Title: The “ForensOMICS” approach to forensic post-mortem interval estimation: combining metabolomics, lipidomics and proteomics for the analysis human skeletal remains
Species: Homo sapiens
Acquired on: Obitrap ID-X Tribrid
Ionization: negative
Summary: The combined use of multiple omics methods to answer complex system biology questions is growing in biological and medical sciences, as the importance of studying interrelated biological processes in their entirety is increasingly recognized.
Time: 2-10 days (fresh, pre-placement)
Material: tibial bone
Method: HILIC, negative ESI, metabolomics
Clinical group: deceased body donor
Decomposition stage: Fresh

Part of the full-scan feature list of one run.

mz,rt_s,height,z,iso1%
661.382,109,5.8e4,-,-
515.182,109,5.8e4,-,-
647.440,109,5.7e4,-,-
454.265,109,5.7e4,-,-
377.159,109,5.5e4,-,-
605.083,109,4.8e4,-,-
544.339,109,4.7e4,-,-
597.324,109,4.5e4,-,-
395.228,109,4.2e4,-,-
419.205,109,3.9e4,-,-
433.010,109,3.7e4,-,-
443.285,109,3.5e4,-,-
704.462,109,3.5e4,-,-
546.355,109,3.4e4,-,-
459.224,109,3.2e4,-,-
497.118,110,1.5e5,1,15
429.131,110,1.5e5,-,-
583.116,110,1.3e5,-,-
395.128,110,1.2e5,-,-
484.868,110,1.2e5,-,-
701.080,110,1.2e5,-,-
363.252,110,9.3e4,-,-
651.103,110,8.6e4,-,-
416.881,110,8.6e4,-,-
463.325,110,8.5e4,-,-
499.237,110,8.3e4,-,-
463.115,110,8.3e4,-,-
560.334,110,8.1e4,-,-
447.195,110,8.0e4,-,-
403.209,110,7.9e4,-,-
378.916,110,7.8e4,-,-
499.188,110,6.1e4,-,-
532.339,110,5.8e4,-,-
363.123,110,4.7e4,-,-
905.040,110,4.7e4,-,-
506.324,110,4.6e4,-,-
467.263,110,4.6e4,-,-
565.319,110,4.5e4,-,-
539.357,110,4.5e4,-,-
593.329,110,4.4e4,-,-
